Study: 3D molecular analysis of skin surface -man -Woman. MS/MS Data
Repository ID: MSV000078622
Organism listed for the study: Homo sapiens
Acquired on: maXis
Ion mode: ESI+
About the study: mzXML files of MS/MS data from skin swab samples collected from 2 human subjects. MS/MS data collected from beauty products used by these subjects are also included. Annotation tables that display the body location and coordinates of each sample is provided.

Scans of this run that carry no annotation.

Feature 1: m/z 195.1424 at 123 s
136.0748 71
164.9836 63
167.9821 100
170.9712 55

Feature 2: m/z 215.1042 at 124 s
121.0670 74
128.9884 54
167.1013 16
191.0320 100
213.0710 52
213.1628 64

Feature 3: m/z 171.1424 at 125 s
81.8859 64
83.8857 49
111.0402 8
113.0472 30
116.8635 41
116.9647 48
123.9231 66
123.9718 41
130.0050 55
131.9291 100
132.0045 37
132.9687 57
141.0587 42
150.0083 35
150.9700 31
151.9568 43
154.9812 16
169.0515 63

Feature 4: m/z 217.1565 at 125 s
95.0500 100
106.1472 70
164.9044 63
167.0139 59
182.9463 61
194.9375 96

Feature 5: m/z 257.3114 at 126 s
128.1041 79
135.8985 19
171.1560 32
195.0486 51
199.9250 72
201.1619 100
202.1197 96
217.9565 49
236.1239 38
236.8797 70
253.0777 57

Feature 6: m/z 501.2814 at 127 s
139.0408 77
167.0037 91
200.9081 77
270.9008 61
281.1480 68
309.1319 57
312.7879 64
321.0372 73
347.0702 100
357.6998 84
365.8857 68
406.4735 57
413.2488 68
440.0456 91
440.2376 59
440.9308 87
456.9120 86
482.9179 77

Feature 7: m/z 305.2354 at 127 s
107.0738 54
137.0072 46
137.0589 100
169.1343 49
187.1061 54
213.0873 49
242.9820 65
249.0204 40
262.9562 53
268.0722 59
272.8857 55
273.1093 58
285.0649 37
285.2766 61
288.1740 49
303.1025 69
303.1476 46
303.2411 41

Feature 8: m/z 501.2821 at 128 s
137.0608 70
154.0909 90
173.8294 75
178.0520 72
179.0676 66
200.9900 66
228.0584 74
262.0698 67
325.9364 80
348.1350 66
349.0452 66
350.0421 72
378.9133 79
398.4666 75
421.9460 85
429.8421 100
451.4845 67
457.1504 77

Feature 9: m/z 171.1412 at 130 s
105.9731 88
107.0841 41
111.1094 37
130.0051 100
130.9643 90
132.0046 98
138.9775 95
151.9545 73

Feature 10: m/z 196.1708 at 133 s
113.9673 27
117.0572 28
124.9708 38
125.0635 35
133.0835 29
133.0995 40
136.0725 27
137.0141 30
143.9827 27
152.9838 45
177.0074 100
177.1133 47
182.0593 32

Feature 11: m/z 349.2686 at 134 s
110.0351 16
111.0414 23
125.0594 34
139.0431 25
145.0423 17
153.0507 21
165.8435 17
170.0619 18
185.0542 16
185.0799 100
186.0849 23
187.0843 16
199.1324 18
201.0039 20
212.9827 17
259.0730 17
268.0689 21
280.0447 18

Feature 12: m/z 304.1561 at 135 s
104.0118 86
137.0570 100
151.0116 58
152.0673 48
196.0782 59
209.0663 56
237.0237 43
239.0774 51
259.0602 46
268.0624 41
273.1060 70
274.1064 66
284.0344 48
285.1186 39
285.1656 43
285.2775 51
288.0287 40
290.0109 42

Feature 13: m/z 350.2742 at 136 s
140.0397 100
154.0587 83
226.0406 79
239.9212 85
289.1070 52
291.0253 92
311.8473 10
332.2056 31

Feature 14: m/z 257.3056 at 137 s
106.9791 35
106.9935 21
138.0969 8
149.9158 16
153.0134 50
173.0982 30
183.0946 44
191.9020 36
193.0835 35
196.9707 44
199.9503 26
214.0002 38
219.0153 34
225.1082 45
230.9912 6
236.9869 36
239.0620 43
239.1478 100

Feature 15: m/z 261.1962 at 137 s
107.0882 49
131.0029 36
177.0841 78
201.0914 64
222.9881 58
223.0560 42
226.0854 76
241.8852 53
243.1587 18
246.2182 60
259.1194 100
259.1563 56

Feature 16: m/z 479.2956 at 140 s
109.0677 25
139.0760 29
152.0477 27
163.0395 25
163.0624 25
184.0730 43
185.0805 41
192.0785 31
194.0585 46
197.0798 48
201.1282 32
209.0795 99
222.0914 25
227.0899 100
235.1009 28
281.1050 40
353.0265 25
383.8207 32

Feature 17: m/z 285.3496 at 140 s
103.0765 13
131.9337 19
132.1029 31
171.0624 26
183.9921 46
186.0625 22
193.9970 20
205.1237 36
213.2530 34
224.1034 24
229.2106 36
242.2506 40
243.0224 40
265.2262 43
267.0569 39
277.0992 43
283.1198 28
283.1472 100

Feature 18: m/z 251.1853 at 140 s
152.0698 39
160.9402 19
171.0390 54
178.9984 82
189.9857 31
194.0885 56
201.8625 50
204.0167 72
209.9442 93
221.0489 93
223.0918 46
225.0098 83
225.9808 80
226.1573 93
235.1284 41
236.1485 19
249.1084 56
251.1822 100

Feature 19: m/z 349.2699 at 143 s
124.9107 31
128.8935 71
129.9619 73
142.1003 84
226.9747 69
234.9696 67
250.9991 82
270.0760 27
286.9423 80
312.1159 100
347.1515 67

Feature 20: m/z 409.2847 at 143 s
155.0926 31
163.1486 69
213.0059 67
230.0909 80
323.2332 49
330.1957 82
349.9449 69
367.9588 100
389.0890 61
407.1796 51

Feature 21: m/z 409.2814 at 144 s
131.9840 73
154.0068 71
195.0459 79
225.0574 90
235.1008 83
245.0831 81
250.1740 90
317.1772 62
318.0779 67
324.1641 89
333.1528 81
349.2717 65
351.0030 89
361.0605 73
374.7032 77
377.8255 100
380.0565 92
407.2159 83

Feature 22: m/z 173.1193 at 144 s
90.9041 55
115.0382 70
130.9505 22
133.1018 68
148.0167 70
150.0132 70
155.0853 75
161.0688 100

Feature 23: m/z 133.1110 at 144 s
106.9894 86
112.9922 88
113.9640 92
116.0734 73
116.1034 100

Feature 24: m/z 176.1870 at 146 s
129.1127 98
133.0766 100
138.0899 80
141.9605 78
144.8624 96
157.0739 46
158.0054 74
158.9622 69

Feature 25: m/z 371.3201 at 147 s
133.0994 81
136.0794 91
141.1011 65
170.9555 85
177.1079 76
180.9922 39
236.2431 50
236.8214 100
285.1822 46
289.0053 83
299.2453 93
301.8807 81
305.9424 81
313.0551 31
347.2553 30
348.0232 81
354.1597 74
369.2900 61

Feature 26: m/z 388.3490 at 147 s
95.1041 43
148.9404 32
163.1460 32
165.0934 41
207.1347 68
209.1381 38
220.7500 35
221.1463 38
237.1154 36
265.1643 41
284.0309 31
289.7228 41
322.7611 38
325.1318 34
335.0583 35
370.1643 35
371.2245 100
386.3582 42

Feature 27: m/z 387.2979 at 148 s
95.0905 23
119.0829 21
126.1009 30
129.0494 21
133.0811 23
149.0938 26
177.1290 17
207.1339 100
208.1437 31
209.1538 26
222.9727 21
292.1289 20
311.7539 16
327.1980 24
370.4323 21
371.2234 68
385.1663 16
385.2952 25

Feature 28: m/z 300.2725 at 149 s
135.0670 51
143.0869 66
150.9919 36
159.0826 60
165.1625 46
193.1387 72
207.0973 59
219.1035 57
239.1173 57
239.2409 51
240.2447 38
243.1307 47
257.2467 100
259.0216 47
274.9898 74
277.0327 38
281.0643 51
285.2850 57

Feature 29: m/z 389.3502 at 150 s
113.0641 42
149.0242 37
154.1871 39
179.1383 52
188.1280 39
194.9430 59
207.0945 51
207.1355 100
208.1438 63
229.0508 66
238.0233 37
329.2419 40
341.1204 63
368.8716 39
369.1085 46
371.2324 89
387.2035 53
387.2505 42

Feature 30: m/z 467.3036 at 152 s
140.0703 100
179.0675 69
209.0779 67
227.8870 63
228.9636 80
280.0381 84
281.0378 88
281.1012 86
293.8763 98
310.1051 67
340.2832 65
343.0047 98
344.1553 78
371.4020 100
417.0270 94
442.2520 69
443.2358 88
452.2286 82

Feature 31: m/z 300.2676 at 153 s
101.9825 61
123.1178 46
151.0385 59
184.0999 63
193.1319 100
204.0166 62
212.9740 51
214.9998 56
217.1670 45
239.2318 59
240.2372 56
247.9853 56
250.1017 63
257.2517 87
258.2539 47
283.2570 49
284.9237 53
298.1245 49

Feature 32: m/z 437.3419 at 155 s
182.0861 82
207.1003 73
220.9659 73
283.1063 83
297.8875 72
305.1079 98
314.1440 83
339.9383 67
351.1521 67
375.2117 90
392.0383 100
407.2681 98
413.2608 85
434.4454 90
434.9764 82
435.1216 72
435.2669 90
435.7236 77

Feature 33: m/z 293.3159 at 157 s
96.8742 26
98.9829 25
116.1098 45
133.1041 39
142.0331 31
160.1319 100
185.0434 47
185.0732 28
187.1388 28
189.9034 33
211.1776 43
226.9599 27
226.9958 26
233.0826 26
250.0694 38
271.8743 27
274.1592 28
291.0759 27

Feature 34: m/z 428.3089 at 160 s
104.1072 70
131.9771 96
165.1394 100
204.0792 51
204.8587 79
211.0967 55
247.9760 51
249.8595 70
281.3015 66
300.0688 53
340.9516 70
350.0941 74
356.9095 60
372.0965 66
405.2190 64
409.4435 53
413.1841 60
425.2916 55

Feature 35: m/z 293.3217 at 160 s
115.9919 19
123.1204 20
139.9537 20
143.0983 19
160.1324 100
161.1362 19
167.1014 18
170.1658 16
176.0557 20
181.0192 23
197.0546 19
216.1216 18
237.1095 28
245.1485 18
253.8951 20
273.2079 18
274.2218 19
291.7009 26

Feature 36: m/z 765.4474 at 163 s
197.0797 74
205.0751 76
225.1051 81
286.8885 63
319.1504 69
324.0995 76
354.9729 91
406.2007 81
516.1909 83
521.1210 70
535.0204 81
539.5956 94
583.1711 69
586.6213 100
587.1804 72
605.6398 65
620.5970 74
637.1172 69

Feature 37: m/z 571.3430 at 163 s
102.9270 21
135.0647 29
160.0629 29
175.0460 34
181.0491 100
184.9297 37
243.0222 20
259.9448 23
271.0350 21
287.0873 26
303.8927 28
327.1262 24
343.1039 28
401.0760 23
437.9568 28
474.6502 29
510.9919 21
569.1930 21

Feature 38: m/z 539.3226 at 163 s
151.0397 76
166.0946 93
200.0685 61
215.0639 100
247.0650 100
252.9416 76
254.9804 69
258.1355 72
305.1114 59
353.3029 69
424.2048 65
432.9909 76
441.0393 65
448.9510 61
492.2495 69
494.9416 67
498.4902 78
537.1574 70

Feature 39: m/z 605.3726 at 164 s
250.1111 100
252.9385 65
261.0013 100
282.9557 71
283.0561 90
299.0941 71
323.1833 63
340.0594 60
341.0728 71
369.1928 65
394.1133 88
403.1148 81
454.3467 77
489.0674 96
521.6844 77
533.5809 71
602.8618 63
603.2238 71

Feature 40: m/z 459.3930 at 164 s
98.9750 53
121.1020 63
123.9785 69
133.0842 79
149.0206 69
185.0623 52
211.1284 68
247.0619 45
279.1597 73
290.6788 73
327.1802 51
359.0444 100
371.2218 61
385.2056 56
421.0593 51
452.2244 40
457.2480 40
457.6650 61

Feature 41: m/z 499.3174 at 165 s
116.1012 93
126.0273 93
139.0432 85
147.0911 85
151.0398 81
169.0463 80
185.0732 70
239.0929 81
257.1296 87
268.1667 85
288.0896 74
307.3364 67
324.2215 93
337.1451 87
412.0847 83
443.2862 100
450.9856 89
474.9972 74

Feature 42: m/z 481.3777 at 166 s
189.0544 57
201.0125 100
201.0491 92
207.1004 77
211.9909 85
231.0850 82
257.1424 82
267.1544 65
284.9775 57
295.1569 78
309.1844 68
311.0484 68
320.1003 92
346.6811 58
398.0495 70
407.2240 65
445.1062 68
445.5429 83

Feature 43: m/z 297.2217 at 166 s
105.0697 49
133.1087 56
182.0432 39
193.0752 50
193.1361 49
201.1168 51
211.0735 51
212.0836 47
225.0862 67
235.1314 43
250.1573 100
256.0619 46
257.2468 45
258.0333 41
258.0903 100
258.2667 55
279.1351 89
280.1402 55

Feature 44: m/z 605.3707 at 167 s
162.0629 84
181.0915 69
187.0708 91
231.0035 80
280.1482 80
283.1902 100
299.0840 75
305.1117 75
316.1294 82
322.9940 84
349.0972 100
377.9612 67
402.1010 67
433.6954 89
517.5575 80
527.2028 75
570.2039 95
584.2051 75

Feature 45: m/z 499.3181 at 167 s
153.0332 69
153.0627 95
181.0487 69
205.0497 98
212.0547 71
222.9908 79
225.9510 71
228.9969 71
235.9743 100
280.1415 67
297.1087 78
314.0879 78
346.8777 71
390.1774 81
455.1150 71
473.0351 76
478.1770 83
497.1911 78

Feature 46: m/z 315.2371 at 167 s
114.1161 40
116.0542 29
151.0386 61
152.0428 36
161.0892 28
174.9672 32
181.0674 27
211.0745 100
223.9962 27
225.0973 26
237.1280 38
254.0442 34
254.1743 26
277.0298 26
279.1357 93
286.0670 36
295.1365 38
296.2896 31

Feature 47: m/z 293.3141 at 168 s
103.0219 27
128.1131 26
140.1033 46
147.0886 20
160.1340 100
167.1039 25
183.1266 24
190.0103 31
205.0809 33
211.0388 34
212.0198 29
216.1303 21
219.1714 27
225.9986 26
234.1165 23
258.0045 22
274.1394 24
291.1573 30

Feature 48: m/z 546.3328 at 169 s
137.0980 71
187.0489 71
206.0508 64
216.9970 98
252.9290 73
283.0963 68
290.9978 71
297.6746 64
301.0621 95
354.1187 96
420.4961 100
458.0312 66
462.9413 68
501.0780 66
507.1775 70
517.1815 71
519.0247 87
527.0014 64

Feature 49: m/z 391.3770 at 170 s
87.9744 25
114.8526 36
149.0300 33
150.0278 40
206.0222 48
228.1243 37
248.1451 54
251.0812 36
272.9514 36
289.1103 39
312.1758 33
323.0974 33
337.1559 29
339.1756 33
352.2118 38
355.9520 30
365.0830 36
389.1196 100

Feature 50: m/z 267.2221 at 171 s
123.0432 50
123.1116 85
141.0918 50
156.9667 36
161.0916 38
162.1160 37
166.0742 32
172.9935 37
184.9054 60
205.0894 37
206.9915 64
209.1469 42
221.0488 43
222.9491 41
223.0501 39
249.1115 47
265.0997 100
265.1401 46

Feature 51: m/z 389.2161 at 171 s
121.0670 86
144.9872 90
149.0206 90
181.0540 81
192.0426 71
219.1066 91
219.1390 100
233.8578 59
241.1494 86
262.9788 64
271.0318 64
293.1265 66
350.2728 67
353.1984 67
353.2470 62
357.1318 69
360.7318 71
386.7184 100

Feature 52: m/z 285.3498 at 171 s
95.1236 77
122.8556 61
125.0175 68
131.0006 79
132.9871 63
142.1217 66
182.0540 64
187.9207 64
219.0006 100
229.0118 46
241.9657 80
244.9959 80
262.0246 82
264.0479 80
265.1353 46
266.0692 84
267.2682 71
283.1495 80

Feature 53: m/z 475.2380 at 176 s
96.1275 59
123.0100 90
233.1099 73
265.1451 66
290.2245 66
313.1997 61
315.1111 49
324.2608 64
341.7051 75
351.1633 58
359.8404 51
413.2771 59
428.0822 100
459.2755 53
469.4455 83
470.7613 93
473.1749 49
473.2425 70

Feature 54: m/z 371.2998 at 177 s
143.0725 29
177.0340 27
199.0624 37
225.0818 32
242.9045 36
250.9616 32
272.0549 40
273.9782 38
277.1324 47
313.2069 29
316.0939 29
318.0603 31
327.1013 32
347.3224 42
354.1040 28
365.0566 29
369.2246 100
369.2555 60

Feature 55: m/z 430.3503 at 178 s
99.0412 26
116.0434 26
123.1182 36
128.1042 24
159.0626 23
169.0334 25
195.0543 21
216.1222 100
250.1675 24
275.1122 26
299.2043 21
313.0765 24
330.3407 22
340.9957 25
350.9807 26
382.9285 23
384.9597 25
414.2202 25

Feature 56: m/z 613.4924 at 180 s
98.1315 64
114.0905 75
131.0644 64
223.1660 73
265.9718 71
271.1431 73
306.0888 86
371.0569 75
388.1478 71
457.5330 96
463.0482 66
471.7071 89
498.9379 68
512.0674 77
527.2297 66
553.0683 82
572.1150 91
579.9370 100

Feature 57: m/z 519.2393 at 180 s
151.0409 43
159.1152 46
161.0941 43
207.1003 63
248.7347 41
249.9632 39
255.0630 100
271.1071 46
277.1189 48
353.0075 40
370.2334 50
374.8995 41
423.3569 61
426.1495 39
431.9192 52
457.0309 37
498.4945 63
517.1633 47

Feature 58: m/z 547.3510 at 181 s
94.0418 93
190.0953 65
201.7605 67
203.0088 78
205.9907 65
225.1051 74
254.8437 78
267.1542 76
289.9701 82
308.1634 83
340.0262 72
387.1291 78
411.2084 83
419.0813 100
445.1479 74
465.1913 96
509.4726 74
526.9919 85

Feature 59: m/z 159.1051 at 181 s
113.9629 65
116.9625 92
141.9611 100
143.1030 100

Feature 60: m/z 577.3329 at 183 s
172.9672 72
187.0053 66
192.8761 68
200.0825 66
247.0117 77
247.0805 75
255.0471 92
267.1444 79
354.2759 83
393.1815 81
413.1313 74
430.0149 70
432.7051 98
449.1238 81
491.9933 70
558.3824 75
575.1993 89
575.2458 100

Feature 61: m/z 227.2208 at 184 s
98.9551 26
99.0402 41
107.0846 28
108.0601 24
115.9961 36
123.0828 27
127.0770 30
127.1112 65
132.8814 24
134.1090 28
137.0676 23
137.1025 22
150.1350 23
151.1093 38
167.1416 32
169.1290 23
185.0919 23
209.1522 100

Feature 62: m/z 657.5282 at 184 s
76.8908 82
109.0260 73
151.0433 96
183.0673 92
197.0823 78
203.1335 73
267.1573 96
313.0656 76
358.0684 63
393.1944 80
437.0617 86
457.0945 59
482.1176 75
495.1360 69
532.0787 100
544.5103 90
637.4031 78
654.4289 71

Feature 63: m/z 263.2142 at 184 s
100.9902 40
162.9021 28
170.8281 44
171.0990 59
172.0525 32
189.0542 36
189.1118 41
198.9807 24
206.0449 42
209.1496 27
214.8188 33
225.0573 31
227.1283 100
228.1327 32
243.1244 42
245.1410 75
246.1431 27
261.1371 38

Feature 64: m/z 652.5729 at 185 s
178.9955 60
250.1550 75
279.0133 62
285.1116 67
347.0439 79
376.6967 98
392.0695 86
393.1988 71
398.2436 63
399.3005 62
403.2024 81
407.1594 63
505.1567 73
542.7150 70
548.0539 60
552.5441 65
626.1755 76
635.3824 100

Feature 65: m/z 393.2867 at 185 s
130.9982 77
149.0278 73
157.1037 64
167.0318 96
168.0285 55
207.1030 63
209.0461 80
234.9756 75
239.0557 64
243.0686 70
257.1389 77
264.1285 59
285.1184 89
290.8245 100
307.1234 57
308.0725 77
378.3398 55
385.0218 91

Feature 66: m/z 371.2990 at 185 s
91.0654 30
108.0518 30
131.0711 24
133.1003 58
135.0045 35
163.1460 24
173.1347 24
182.0914 34
191.1416 100
209.1526 47
214.1107 32
237.1491 37
265.1351 27
283.1095 40
285.1318 36
291.0213 40
332.1872 34
351.2376 26

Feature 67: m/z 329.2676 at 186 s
165.0551 43
168.0775 56
181.0551 52
182.0806 44
193.0916 62
194.1021 42
195.0819 52
211.1254 47
212.1124 61
217.1288 51
223.0677 48
237.0970 45
290.0751 49
291.1877 43
295.1566 46
311.1278 100
313.2734 56
327.1229 43

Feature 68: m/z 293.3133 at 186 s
94.9179 43
96.0826 34
99.1016 50
112.1119 33
140.1079 42
160.1299 100
190.1254 39
196.0864 38
203.0797 29
209.1151 42
227.9559 36
248.0040 34
251.9330 48
271.0611 42
273.2044 36
278.2560 29
291.1232 45
291.1911 45

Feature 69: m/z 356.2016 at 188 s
137.0676 45
141.9983 41
167.0679 91
205.0694 37
217.0907 48
235.0428 49
247.2463 42
257.2635 40
276.1591 54
303.2859 42
310.0947 100
318.0812 53
319.0827 43
323.2153 38
348.7214 92
351.2069 39
353.1981 41
354.1748 41

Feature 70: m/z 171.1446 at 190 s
91.0559 56
97.1034 63
125.0963 67
128.9454 50
131.0210 72
134.9398 70
140.9551 52
143.1101 17
150.0156 63
150.9406 100
152.9690 48
154.9886 76
155.1075 91
159.0098 69
169.0591 91

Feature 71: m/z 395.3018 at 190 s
153.0207 63
167.0756 93
168.0749 58
177.9562 60
207.0658 75
211.0947 63
226.0823 83
234.0768 65
273.1420 68
281.0377 97
319.2036 70
331.1690 58
347.1737 80
359.1800 60
365.1551 100
377.3497 97
388.7280 62
393.1873 73

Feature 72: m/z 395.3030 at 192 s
157.1063 87
213.0699 65
233.0795 95
253.1347 60
286.0634 60
292.7450 71
299.9308 56
302.0780 73
308.9849 53
316.0159 100
327.7563 64
342.2165 67
352.1259 69
353.1422 65
355.0817 95
357.1919 75
377.1953 60
393.1819 73

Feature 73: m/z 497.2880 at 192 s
115.0510 41
133.0880 75
145.0710 67
168.0776 46
181.0469 100
209.0405 53
216.1245 50
223.0887 54
248.9388 53
281.1479 84
282.1497 58
315.0899 51
342.0067 62
401.1517 55
440.1456 42
441.2065 43
441.8127 57
489.7144 66

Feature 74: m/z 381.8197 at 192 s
163.0724 59
180.9174 76
207.0316 71
210.1437 55
231.0971 58
250.0859 70
263.0529 62
307.1619 71
318.1382 47
323.1403 82
332.1657 73
339.0291 64
339.0657 56
349.1118 55
370.8539 55
373.2191 100
380.1806 58
380.2155 56
